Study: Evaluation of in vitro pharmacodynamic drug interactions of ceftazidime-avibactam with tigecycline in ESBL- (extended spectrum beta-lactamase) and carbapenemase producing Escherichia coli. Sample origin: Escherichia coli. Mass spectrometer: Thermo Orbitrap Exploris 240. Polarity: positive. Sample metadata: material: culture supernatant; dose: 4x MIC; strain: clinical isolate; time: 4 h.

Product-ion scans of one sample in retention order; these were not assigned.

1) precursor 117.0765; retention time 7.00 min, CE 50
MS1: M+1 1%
BEGIN PEAKS
71.0684|100.00
70.0651|28.12
117.0741|26.03
END PEAKS

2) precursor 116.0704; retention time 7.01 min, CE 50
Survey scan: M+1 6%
BEGIN PEAKS
70.0650|100.00
116.0705|24.50
END PEAKS

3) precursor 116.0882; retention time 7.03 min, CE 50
BEGIN PEAKS
70.0650|100.00
END PEAKS

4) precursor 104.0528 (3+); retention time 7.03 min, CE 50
BEGIN PEAKS
61.0106|100.00
56.0494|68.85
58.0652|3.58
87.0445|2.82
228.4248|2.66
68.1747|2.37
129.3866|2.06
END PEAKS

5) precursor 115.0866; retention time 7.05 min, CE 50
BEGIN PEAKS
70.0650|100.00
115.0866|2.80
END PEAKS

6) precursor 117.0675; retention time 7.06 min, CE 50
BEGIN PEAKS
71.0683|100.00
70.0650|29.69
END PEAKS

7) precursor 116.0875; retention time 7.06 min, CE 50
BEGIN PEAKS
70.0650|100.00
END PEAKS

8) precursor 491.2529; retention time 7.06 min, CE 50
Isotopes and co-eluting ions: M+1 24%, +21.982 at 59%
BEGIN PEAKS
70.0651|100.00
123.1283|45.39
85.8755|39.36
END PEAKS

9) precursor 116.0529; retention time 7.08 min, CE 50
BEGIN PEAKS
70.0651|100.00
END PEAKS

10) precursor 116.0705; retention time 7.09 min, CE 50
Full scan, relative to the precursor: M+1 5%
BEGIN PEAKS
70.0650|100.00
116.0706|22.27
END PEAKS

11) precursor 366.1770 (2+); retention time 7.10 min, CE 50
BEGIN PEAKS
110.0711|100.00
228.4172|39.60
221.1037|21.68
223.1555|17.99
178.1340|15.54
249.0986|15.09
176.0824|14.86
156.0771|9.32
251.1509|7.87
83.0604|6.55
166.0616|5.08
146.1780|4.83
95.0605|4.80
141.1024|4.77
END PEAKS

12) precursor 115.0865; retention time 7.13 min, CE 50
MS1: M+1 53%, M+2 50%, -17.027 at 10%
BEGIN PEAKS
70.0650|100.00
115.0867|3.72
END PEAKS

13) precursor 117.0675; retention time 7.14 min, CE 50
BEGIN PEAKS
71.0683|100.00
70.0651|27.08
END PEAKS

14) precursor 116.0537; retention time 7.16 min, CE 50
BEGIN PEAKS
70.0651|100.00
END PEAKS

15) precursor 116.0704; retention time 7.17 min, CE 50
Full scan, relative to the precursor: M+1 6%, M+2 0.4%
BEGIN PEAKS
70.0650|100.00
116.0705|22.56
END PEAKS

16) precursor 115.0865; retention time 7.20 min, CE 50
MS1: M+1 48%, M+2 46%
BEGIN PEAKS
70.0651|100.00
115.0862|4.92
END PEAKS

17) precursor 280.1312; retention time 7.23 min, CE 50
BEGIN PEAKS
70.0650|100.00
71.0683|36.23
END PEAKS

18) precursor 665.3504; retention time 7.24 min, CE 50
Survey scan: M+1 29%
BEGIN PEAKS
70.0651|100.00
228.4166|74.07
187.1079|19.09
173.6309|16.71
109.5047|16.41
93.4436|15.59
234.4361|14.38
80.4302|14.23
END PEAKS

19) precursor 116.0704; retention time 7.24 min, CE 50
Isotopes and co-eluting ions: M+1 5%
BEGIN PEAKS
70.0650|100.00
116.0705|23.49
END PEAKS

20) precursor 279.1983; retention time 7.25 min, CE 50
BEGIN PEAKS
70.0650|100.00
END PEAKS

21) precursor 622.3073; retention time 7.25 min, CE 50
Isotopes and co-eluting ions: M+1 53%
BEGIN PEAKS
228.4221|100.00
70.0652|63.43
533.0433|22.03
376.1422|20.53
175.6852|17.79
80.4863|16.46
190.2618|16.46
END PEAKS

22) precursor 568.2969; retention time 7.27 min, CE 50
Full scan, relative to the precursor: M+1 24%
BEGIN PEAKS
70.0649|100.00
69.0339|14.06
448.1333|12.56
538.9966|12.28
END PEAKS

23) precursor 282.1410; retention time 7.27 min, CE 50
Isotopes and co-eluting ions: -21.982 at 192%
BEGIN PEAKS
70.0650|100.00
71.0682|45.41
71.0636|8.61
79.8922|6.65
END PEAKS

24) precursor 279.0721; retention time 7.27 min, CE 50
BEGIN PEAKS
70.0650|100.00
END PEAKS

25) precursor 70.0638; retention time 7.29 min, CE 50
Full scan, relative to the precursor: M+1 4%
BEGIN PEAKS
70.0651|100.00
43.0542|0.95
68.0494|0.76
END PEAKS

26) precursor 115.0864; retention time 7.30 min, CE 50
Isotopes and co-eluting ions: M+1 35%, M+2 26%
BEGIN PEAKS
70.0651|100.00
115.0863|4.60
END PEAKS

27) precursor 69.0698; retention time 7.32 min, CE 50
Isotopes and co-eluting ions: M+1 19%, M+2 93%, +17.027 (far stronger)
BEGIN PEAKS
41.0385|100.00
69.0698|21.09
END PEAKS

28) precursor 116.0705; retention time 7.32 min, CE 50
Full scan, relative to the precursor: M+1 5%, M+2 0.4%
BEGIN PEAKS
70.0650|100.00
116.0705|22.35
END PEAKS

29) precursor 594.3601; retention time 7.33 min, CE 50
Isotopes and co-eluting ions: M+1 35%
BEGIN PEAKS
228.4260|100.00
70.0652|96.68
127.0857|34.42
123.7571|33.52
121.3884|32.93
65.1600|31.88
81.7163|31.40
112.7592|29.74
71.8052|27.78
END PEAKS

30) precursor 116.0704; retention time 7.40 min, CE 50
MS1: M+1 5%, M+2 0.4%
BEGIN PEAKS
70.0650|100.00
116.0705|21.69
END PEAKS

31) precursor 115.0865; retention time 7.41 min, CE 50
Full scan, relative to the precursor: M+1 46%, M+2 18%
BEGIN PEAKS
70.0650|100.00
115.0864|6.03
END PEAKS

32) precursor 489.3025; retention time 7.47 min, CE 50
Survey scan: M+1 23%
BEGIN PEAKS
70.0651|100.00
84.0442|41.58
120.0806|37.99
86.0962|37.23
72.0809|33.76
215.1407|32.67
341.2426|26.37
82.0322|26.27
84.0811|26.10
END PEAKS

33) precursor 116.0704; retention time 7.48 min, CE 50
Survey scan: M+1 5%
BEGIN PEAKS
70.0650|100.00
116.0706|23.65
END PEAKS

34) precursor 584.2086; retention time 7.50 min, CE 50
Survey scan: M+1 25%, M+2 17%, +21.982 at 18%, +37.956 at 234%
BEGIN PEAKS
228.4174|100.00
270.9062|6.52
83.1263|5.98
74.7020|5.93
139.9133|5.77
177.4895|5.71
180.2752|5.56
END PEAKS

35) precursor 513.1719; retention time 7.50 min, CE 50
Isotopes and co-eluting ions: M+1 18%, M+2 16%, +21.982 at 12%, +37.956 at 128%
BEGIN PEAKS
228.4109|100.00
295.0459|18.54
69.0718|9.75
197.5802|9.08
139.5089|8.43
243.7027|8.26
116.5623|7.76
END PEAKS

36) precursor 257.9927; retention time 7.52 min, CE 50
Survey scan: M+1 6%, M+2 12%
BEGIN PEAKS
228.4173|100.00
70.0650|24.11
257.9951|10.71
END PEAKS

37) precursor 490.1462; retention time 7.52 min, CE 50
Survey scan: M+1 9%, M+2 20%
BEGIN PEAKS
490.1466|100.00
263.0179|11.79
234.1310|10.37
60.9821|9.37
164.7944|8.51
END PEAKS

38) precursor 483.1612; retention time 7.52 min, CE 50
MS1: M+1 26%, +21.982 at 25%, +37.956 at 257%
BEGIN PEAKS
110.0717|100.00
131.9967|80.27
387.3213|71.19
296.7064|65.04
END PEAKS

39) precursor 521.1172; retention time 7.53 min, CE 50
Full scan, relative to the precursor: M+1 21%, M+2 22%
BEGIN PEAKS
228.4080|100.00
265.0345|76.86
295.0442|75.24
274.6718|41.75
266.7761|40.21
60.5995|33.03
END PEAKS

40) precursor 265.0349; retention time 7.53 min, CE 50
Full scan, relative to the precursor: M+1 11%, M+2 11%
BEGIN PEAKS
120.0807|100.00
72.0807|53.08
55.0543|15.55
70.0649|7.70
END PEAKS

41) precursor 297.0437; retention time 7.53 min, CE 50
BEGIN PEAKS
120.0804|100.00
121.0844|47.71
122.0878|32.03
238.9169|15.27
END PEAKS

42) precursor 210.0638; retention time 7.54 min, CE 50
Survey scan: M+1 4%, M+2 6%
BEGIN PEAKS
100.0187|100.00
75.9969|88.62
92.3485|85.01
120.0399|84.77
57.8064|80.66
61.5547|76.95
END PEAKS

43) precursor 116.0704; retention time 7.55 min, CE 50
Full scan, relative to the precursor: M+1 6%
BEGIN PEAKS
70.0650|100.00
116.0705|22.71
END PEAKS

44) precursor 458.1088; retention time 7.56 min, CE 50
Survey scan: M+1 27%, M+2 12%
BEGIN PEAKS
243.9179|100.00
458.1095|73.93
414.0854|43.63
70.0648|30.71
184.8175|25.39
END PEAKS

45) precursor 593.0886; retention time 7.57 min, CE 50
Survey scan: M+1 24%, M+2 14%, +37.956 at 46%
BEGIN PEAKS
228.4176|100.00
543.1600|13.16
74.7311|12.85
349.2377|12.36
93.5871|12.32
247.7629|12.15
103.8099|12.00
198.6852|11.71
65.3499|11.31
END PEAKS

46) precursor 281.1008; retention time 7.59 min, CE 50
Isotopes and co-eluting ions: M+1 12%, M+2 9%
BEGIN PEAKS
72.0808|100.00
70.0651|90.62
136.0759|60.25
281.1026|50.98
71.0683|46.95
END PEAKS

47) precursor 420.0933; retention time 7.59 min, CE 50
BEGIN PEAKS
228.4105|100.00
228.4414|12.11
102.0486|7.98
52.0216|7.79
88.2151|7.24
101.6441|6.63
69.8556|6.31
END PEAKS

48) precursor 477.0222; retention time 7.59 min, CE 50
BEGIN PEAKS
228.4266|100.00
257.9937|67.48
228.3782|41.55
70.0652|33.03
64.1721|27.78
119.9968|25.73
END PEAKS

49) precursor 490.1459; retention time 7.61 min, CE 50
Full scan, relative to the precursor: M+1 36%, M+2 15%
BEGIN PEAKS
228.4267|100.00
490.1440|25.71
228.3953|21.00
69.6058|12.04
53.8913|11.98
171.6170|11.38
END PEAKS

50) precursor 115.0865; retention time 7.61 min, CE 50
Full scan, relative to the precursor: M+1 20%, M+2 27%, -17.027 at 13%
BEGIN PEAKS
70.0651|100.00
115.0866|5.64
97.0762|2.38
END PEAKS

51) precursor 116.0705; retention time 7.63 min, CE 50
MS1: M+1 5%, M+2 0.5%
BEGIN PEAKS
70.0651|100.00
116.0705|22.99
END PEAKS

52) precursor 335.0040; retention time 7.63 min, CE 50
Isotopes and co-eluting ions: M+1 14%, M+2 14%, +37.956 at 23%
BEGIN PEAKS
228.4251|100.00
110.7434|16.32
152.5621|15.11
155.4454|14.89
126.5800|14.54
110.8921|14.21
62.3053|13.72
58.7879|13.59
148.2995|13.37
61.0800|13.35
52.2231|13.07
76.0848|12.79
END PEAKS

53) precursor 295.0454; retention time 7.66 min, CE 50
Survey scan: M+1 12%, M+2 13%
BEGIN PEAKS
120.0808|100.00
136.0757|32.79
90.0759|11.42
88.1017|10.84
END PEAKS

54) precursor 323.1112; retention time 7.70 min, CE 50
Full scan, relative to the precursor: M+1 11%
BEGIN PEAKS
70.0651|100.00
213.8449|75.44
313.7167|75.15
198.2053|73.88
END PEAKS

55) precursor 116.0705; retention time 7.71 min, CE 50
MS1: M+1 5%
BEGIN PEAKS
70.0650|100.00
116.0705|23.43
END PEAKS

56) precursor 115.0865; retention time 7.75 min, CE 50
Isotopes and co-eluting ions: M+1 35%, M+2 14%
BEGIN PEAKS
70.0650|100.00
115.0870|6.76
97.0760|2.06
END PEAKS

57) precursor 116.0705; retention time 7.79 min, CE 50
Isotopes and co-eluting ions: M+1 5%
BEGIN PEAKS
70.0650|100.00
116.0705|23.32
END PEAKS

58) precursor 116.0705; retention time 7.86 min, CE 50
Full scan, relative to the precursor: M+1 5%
BEGIN PEAKS
70.0651|100.00
116.0706|22.56
END PEAKS

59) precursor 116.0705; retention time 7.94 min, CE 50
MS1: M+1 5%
BEGIN PEAKS
70.0651|100.00
116.0705|23.91
END PEAKS

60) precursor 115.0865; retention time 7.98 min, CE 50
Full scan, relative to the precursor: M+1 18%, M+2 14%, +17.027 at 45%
BEGIN PEAKS
70.0650|100.00
115.0865|8.92
55.0541|6.63
98.0604|3.39
END PEAKS

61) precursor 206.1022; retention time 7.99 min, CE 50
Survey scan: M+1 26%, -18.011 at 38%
BEGIN PEAKS
86.0598|100.00
74.0602|96.24
107.1268|37.72
97.0288|34.99
END PEAKS

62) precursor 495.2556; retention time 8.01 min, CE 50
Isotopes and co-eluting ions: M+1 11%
BEGIN PEAKS
70.0652|100.00
127.0868|37.60
187.1077|14.38
273.7276|10.32
END PEAKS

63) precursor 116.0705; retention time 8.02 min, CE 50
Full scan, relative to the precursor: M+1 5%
BEGIN PEAKS
70.0651|100.00
116.0705|20.74
END PEAKS

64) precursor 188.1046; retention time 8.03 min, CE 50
BEGIN PEAKS
70.0650|100.00
71.0683|87.26
END PEAKS

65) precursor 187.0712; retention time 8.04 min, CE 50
BEGIN PEAKS
70.0650|100.00
END PEAKS

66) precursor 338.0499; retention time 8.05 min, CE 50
BEGIN PEAKS
228.4073|100.00
228.4397|27.61
61.0622|6.49
134.3314|6.03
131.2175|5.83
59.3449|5.76
77.3583|5.45
84.3536|5.28
END PEAKS

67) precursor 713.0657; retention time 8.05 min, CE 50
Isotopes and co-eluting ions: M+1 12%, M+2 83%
BEGIN PEAKS
228.4329|100.00
228.4006|75.44
82.7107|9.47
94.5236|9.35
460.2090|9.03
405.7200|8.16
END PEAKS

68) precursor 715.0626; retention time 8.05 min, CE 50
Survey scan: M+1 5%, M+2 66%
BEGIN PEAKS
699.0228|100.00
365.4220|84.91
244.7533|83.11
690.7247|82.32
END PEAKS

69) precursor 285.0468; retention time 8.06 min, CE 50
BEGIN PEAKS
228.4036|100.00
228.4357|64.36
192.9879|17.07
90.1783|16.25
END PEAKS

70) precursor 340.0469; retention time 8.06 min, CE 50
BEGIN PEAKS
110.0711|100.00
70.0653|97.12
181.1337|91.50
288.7237|56.35
END PEAKS

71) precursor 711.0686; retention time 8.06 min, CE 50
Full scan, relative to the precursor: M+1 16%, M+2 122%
BEGIN PEAKS
228.4188|100.00
295.1176|64.99
177.0444|64.21
99.9218|53.17
121.6177|52.69
104.4587|52.59
87.6850|51.07
170.7485|47.68
END PEAKS

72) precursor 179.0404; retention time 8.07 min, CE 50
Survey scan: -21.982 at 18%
BEGIN PEAKS
64.0883|100.00
41.6284|90.23
END PEAKS

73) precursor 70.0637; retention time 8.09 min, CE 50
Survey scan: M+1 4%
BEGIN PEAKS
70.0650|100.00
43.0542|1.16
68.0492|0.79
END PEAKS

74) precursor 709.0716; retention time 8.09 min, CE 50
BEGIN PEAKS
228.4236|100.00
228.3752|27.29
228.5337|19.98
228.3207|15.94
228.4799|15.25
89.3616|15.23
138.1132|15.11
168.1933|14.33
86.1744|13.61
END PEAKS

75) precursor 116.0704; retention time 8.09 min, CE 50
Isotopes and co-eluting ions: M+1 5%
BEGIN PEAKS
70.0650|100.00
116.0705|22.58
END PEAKS

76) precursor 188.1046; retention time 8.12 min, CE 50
BEGIN PEAKS
70.0650|100.00
71.0683|82.96
END PEAKS

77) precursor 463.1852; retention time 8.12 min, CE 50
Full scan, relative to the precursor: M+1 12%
BEGIN PEAKS
228.4312|100.00
228.3994|58.54
70.0650|55.71
58.5019|24.52
102.6450|23.95
272.2188|21.58
57.0693|20.87
235.5262|19.75
END PEAKS

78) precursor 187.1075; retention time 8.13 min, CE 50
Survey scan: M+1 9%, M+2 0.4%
BEGIN PEAKS
70.0651|100.00
187.1077|3.66
END PEAKS

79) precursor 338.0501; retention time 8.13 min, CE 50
BEGIN PEAKS
86.0967|100.00
70.0648|93.26
239.1682|91.65
51.9595|82.13
END PEAKS

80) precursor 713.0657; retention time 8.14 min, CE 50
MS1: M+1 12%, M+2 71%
BEGIN PEAKS
228.4284|100.00
148.8037|26.83
352.2950|21.94
END PEAKS

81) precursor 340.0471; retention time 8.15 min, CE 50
BEGIN PEAKS
228.4174|100.00
110.0716|14.38
228.4428|6.87
116.1974|5.67
94.4653|5.39
67.6920|5.22
181.1346|4.96
94.4527|4.92
75.9376|4.83
77.1745|4.75
91.4480|4.44
END PEAKS

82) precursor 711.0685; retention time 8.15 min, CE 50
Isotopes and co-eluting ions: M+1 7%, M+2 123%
BEGIN PEAKS
228.4049|100.00
228.4358|48.34
81.2537|20.61
109.9541|19.41
134.0450|18.76
206.0436|16.21
147.7249|15.78
END PEAKS

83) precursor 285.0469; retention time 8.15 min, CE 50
BEGIN PEAKS
228.4047|100.00
228.4302|79.74
154.4231|63.53
105.9703|57.47
215.1140|56.88
78.6774|51.42
65.5742|50.83
272.7426|49.68
170.2696|48.68
165.3598|47.12
61.7378|46.07
END PEAKS

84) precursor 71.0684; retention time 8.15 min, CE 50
BEGIN PEAKS
71.0684|100.00
52.9735|2.16
END PEAKS

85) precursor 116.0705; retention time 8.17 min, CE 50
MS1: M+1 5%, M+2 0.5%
BEGIN PEAKS
70.0650|100.00
116.0705|21.77
END PEAKS

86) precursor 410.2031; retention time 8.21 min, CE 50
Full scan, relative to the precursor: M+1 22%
BEGIN PEAKS
228.4105|100.00
83.5539|15.27
97.7800|14.27
74.2375|12.93
END PEAKS

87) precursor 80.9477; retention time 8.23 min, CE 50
BEGIN PEAKS
80.9477|100.00
50.9630|1.37
63.7288|1.29
60.0866|1.26
49.7530|1.20
END PEAKS

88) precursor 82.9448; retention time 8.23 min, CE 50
BEGIN PEAKS
82.9448|100.00
50.3732|2.71
43.5797|2.56
END PEAKS

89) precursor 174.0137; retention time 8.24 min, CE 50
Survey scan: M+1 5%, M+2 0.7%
BEGIN PEAKS
174.0134|100.00
50.7394|41.14
137.1371|33.28
END PEAKS

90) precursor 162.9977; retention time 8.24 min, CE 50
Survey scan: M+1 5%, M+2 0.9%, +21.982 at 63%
BEGIN PEAKS
62.9816|100.00
162.9982|16.39
53.4005|7.43
113.3210|7.43
96.5852|6.82
88.5200|5.66
END PEAKS

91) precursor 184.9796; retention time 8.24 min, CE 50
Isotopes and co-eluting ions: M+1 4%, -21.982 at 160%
BEGIN PEAKS
184.9798|100.00
62.9816|98.88
164.1662|16.71
57.0449|13.90
END PEAKS
